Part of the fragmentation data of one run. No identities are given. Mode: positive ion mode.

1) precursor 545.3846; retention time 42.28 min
ABUNDANT (above 33% of base peak)	487.293 500.482 527.602
LESS ABUNDANT (8-33%)	433.451 469.542 471.245 485.517 488.550 489.570 499.529 526.659 528.515 536.687
LOW ABUNDANCE (below 8%)	193.199 264.248 306.291 357.330 363.410 373.403 383.243 413.469 435.504 463.710 482.513 498.493 501.458 509.531 510.549

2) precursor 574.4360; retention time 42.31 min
ABUNDANT (above 33% of base peak)	487.464 555.704 556.665
LESS ABUNDANT (8-33%)	461.747 462.667 489.453 499.717 511.839 513.838 514.890 517.986 529.658 531.443 538.344 539.279 542.782 557.780
LOW ABUNDANCE (below 8%)	310.718 321.295 349.424 449.017 473.655 485.933 519.400 528.902 530.670 560.007

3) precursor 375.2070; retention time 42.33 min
ABUNDANT (above 33% of base peak)	319.145 375.207
LESS ABUNDANT (8-33%)	263.083

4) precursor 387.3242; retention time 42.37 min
ABUNDANT (above 33% of base peak)	201.172
LESS ABUNDANT (8-33%)	173.134 201.847 219.171 243.253 369.434
LOW ABUNDANCE (below 8%)	331.246 370.443

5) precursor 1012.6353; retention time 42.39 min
ABUNDANT (above 33% of base peak)	927.858 952.616 994.976
LESS ABUNDANT (8-33%)	508.703 557.875 664.070 684.527 715.801 721.525 725.847 734.717 765.736 774.660 789.895 824.765 858.893 861.972 872.796 890.767 892.784 904.813 920.121 925.021 925.766 937.551 938.983 994.328 1003.770

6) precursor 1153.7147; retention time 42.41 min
ABUNDANT (above 33% of base peak)	309.362 680.061 790.782 805.665 819.796 839.855 857.872 925.866 1032.931 1035.341 1067.000 1094.302 1114.570 1136.016
LESS ABUNDANT (8-33%)	311.329 533.693 797.669 803.884 818.332 823.852 863.939 927.525 1022.808 1040.143 1053.659 1067.890 1072.317 1133.648

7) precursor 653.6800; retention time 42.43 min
ABUNDANT (above 33% of base peak)	329.331 621.754 635.560 636.548
LESS ABUNDANT (8-33%)	228.135 376.745 465.566 495.962 497.516 513.527 569.480 576.714 593.390 594.943 595.733 597.691 609.725 623.047 623.898
LOW ABUNDANCE (below 8%)	399.317 417.389 514.312 521.568 541.542 579.598 610.899 618.685 642.770

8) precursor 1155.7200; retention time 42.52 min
ABUNDANT (above 33% of base peak)	283.260 376.040 578.540 741.779 801.721 807.741 834.093 851.322 915.251 919.556 1012.816 1080.483 1117.997
LESS ABUNDANT (8-33%)	219.162 237.093 264.323 465.444 601.670 792.342 848.793 975.462 994.320 1056.745 1058.001 1060.158 1070.659 1082.892 1122.022

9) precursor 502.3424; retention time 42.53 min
ABUNDANT (above 33% of base peak)	390.218 446.281
LESS ABUNDANT (8-33%)	264.268 334.156
LOW ABUNDANCE (below 8%)	502.343

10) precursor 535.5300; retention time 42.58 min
ABUNDANT (above 33% of base peak)	479.410 519.245
LESS ABUNDANT (8-33%)	281.143 490.507 503.265 517.613
LOW ABUNDANCE (below 8%)	281.980 423.373 475.812 477.412 489.433 499.661 520.344 526.897

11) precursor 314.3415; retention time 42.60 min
ABUNDANT (above 33% of base peak)	297.324
LESS ABUNDANT (8-33%)	81.108 84.968 111.153 113.144 257.196
LOW ABUNDANCE (below 8%)	126.842 196.242 247.861 272.188

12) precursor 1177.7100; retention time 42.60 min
ABUNDANT (above 33% of base peak)	885.608 886.611
LESS ABUNDANT (8-33%)	884.605 1133.716
LOW ABUNDANCE (below 8%)	724.557 1159.691 1177.703

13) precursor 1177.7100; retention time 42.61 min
ABUNDANT (above 33% of base peak)	885.955 886.877
LESS ABUNDANT (8-33%)	884.940
LOW ABUNDANCE (below 8%)	887.586 1134.083 1160.051

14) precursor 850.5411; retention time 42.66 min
ABUNDANT (above 33% of base peak)	765.734 791.803 832.887
LESS ABUNDANT (8-33%)	517.543 551.633 566.566 664.029 665.802 699.729 763.827 786.864 806.742 814.570 816.996 818.901 833.776
LOW ABUNDANCE (below 8%)	353.256 460.419 470.507 534.671 567.490 589.885 591.069 676.696 709.783 790.674 793.076 807.839

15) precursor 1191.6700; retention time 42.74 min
ABUNDANT (above 33% of base peak)	261.028 279.038 542.299 900.579
LESS ABUNDANT (8-33%)	321.049 380.246
LOW ABUNDANCE (below 8%)	158.996 170.996 201.007 219.016 392.246 394.263 434.258 440.265 452.266 1147.687 1191.669

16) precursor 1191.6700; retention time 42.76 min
ABUNDANT (above 33% of base peak)	900.873
LESS ABUNDANT (8-33%)	542.428 1173.986
LOW ABUNDANCE (below 8%)	662.589 762.798 780.767 882.785

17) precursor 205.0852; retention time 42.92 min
ABUNDANT (above 33% of base peak)	149.160 163.187
LESS ABUNDANT (8-33%)	135.014 145.172
LOW ABUNDANCE (below 8%)	85.865 95.095 125.154 164.902 169.205 189.819

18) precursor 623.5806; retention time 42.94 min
ABUNDANT (above 33% of base peak)	547.816 567.617 605.778
LESS ABUNDANT (8-33%)	287.345 511.511 560.712 578.733 606.803 615.141
LOW ABUNDANCE (below 8%)	228.279 361.660 381.293 387.460 388.750 403.701 415.704 441.476 503.677 542.071 546.768 548.566 550.580 563.798 565.659 578.069 579.402 591.646 615.770

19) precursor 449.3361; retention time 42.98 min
ABUNDANT (above 33% of base peak)	431.523
LESS ABUNDANT (8-33%)	393.403 413.453
LOW ABUNDANCE (below 8%)	97.116 109.149 235.297 407.446 414.405 430.707 432.467 433.259

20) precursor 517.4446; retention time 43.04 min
ABUNDANT (above 33% of base peak)	405.445
LESS ABUNDANT (8-33%)	502.604
LOW ABUNDANCE (below 8%)	406.078

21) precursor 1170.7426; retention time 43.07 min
ABUNDANT (above 33% of base peak)	399.433 551.529 614.348 787.774 831.692 849.007 886.079 894.745 930.482 1009.656 1056.138 1062.721 1086.798 1101.242 1115.019 1123.965 1129.002 1135.552 1154.922 1156.257
LESS ABUNDANT (8-33%)	344.081 415.464 574.850 638.536 724.947 774.792 955.799 1113.366

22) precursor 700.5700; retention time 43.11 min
ABUNDANT (above 33% of base peak)	184.197 682.826
LESS ABUNDANT (8-33%)	520.748 538.725 683.675
LOW ABUNDANCE (below 8%)	559.750 602.829 640.833 641.788 642.754 681.953

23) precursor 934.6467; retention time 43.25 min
ABUNDANT (above 33% of base peak)	415.174 471.236 527.299
LESS ABUNDANT (8-33%)	219.174 563.227 581.235 583.361 619.288 639.420 675.352 731.413
LOW ABUNDANCE (below 8%)	106.914 111.849 111.870 117.091 149.059 175.079 225.832 228.817 267.123 271.855 326.140 454.814 565.977 674.089 749.415 787.461 874.591

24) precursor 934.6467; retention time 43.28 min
ABUNDANT (above 33% of base peak)	749.542
LESS ABUNDANT (8-33%)	693.435 731.641 787.701 805.720 843.818 899.875
LOW ABUNDANCE (below 8%)	527.504 583.645 637.461 639.663 675.577 748.317 750.302 805.047 861.020 861.744

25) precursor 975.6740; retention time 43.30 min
ABUNDANT (above 33% of base peak)	693.633 842.751 855.809 874.705 883.914 888.704 890.943 912.857 916.251 956.987 958.057
LESS ABUNDANT (8-33%)	518.616 529.165 594.729 599.943 605.352 621.826 713.570 717.248 729.817 771.687 813.732 840.889 877.749 887.849 931.822 946.062 958.882

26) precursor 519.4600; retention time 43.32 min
ABUNDANT (above 33% of base peak)	252.296 502.751

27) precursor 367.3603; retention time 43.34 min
ABUNDANT (above 33% of base peak)	151.164 254.319
LESS ABUNDANT (8-33%)	185.201 295.834 312.154

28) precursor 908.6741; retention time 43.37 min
ABUNDANT (above 33% of base peak)	227.279 255.309
LESS ABUNDANT (8-33%)	891.795
LOW ABUNDANCE (below 8%)	228.076 256.054 515.548 559.549

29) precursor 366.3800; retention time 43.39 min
ABUNDANT (above 33% of base peak)	310.386
LESS ABUNDANT (8-33%)	198.229 226.223 306.331 308.384 324.306 349.373
LOW ABUNDANCE (below 8%)	83.992 97.132 100.059 137.181 170.208 250.104 267.192 269.173 309.295 311.266

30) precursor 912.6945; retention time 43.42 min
ABUNDANT (above 33% of base peak)	271.324 299.340 359.394 387.422 827.703 895.929
LESS ABUNDANT (8-33%)	403.465 685.769 713.566 894.965
LOW ABUNDANCE (below 8%)	253.299 360.196 390.277 475.495 491.569 519.623 579.524 607.662 641.673 651.954 669.724 792.911 811.818 816.970 825.900 849.704 852.745 867.877

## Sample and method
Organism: Homo sapiens
MS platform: LTQ Orbitrap Velos
Preparation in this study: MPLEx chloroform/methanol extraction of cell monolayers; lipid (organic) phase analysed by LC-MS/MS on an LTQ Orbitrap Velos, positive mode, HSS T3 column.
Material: primary human airway epithelial cells
Method: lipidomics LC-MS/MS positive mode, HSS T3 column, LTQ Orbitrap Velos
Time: 36 h
Treatment: icMERS-CoV infection
Data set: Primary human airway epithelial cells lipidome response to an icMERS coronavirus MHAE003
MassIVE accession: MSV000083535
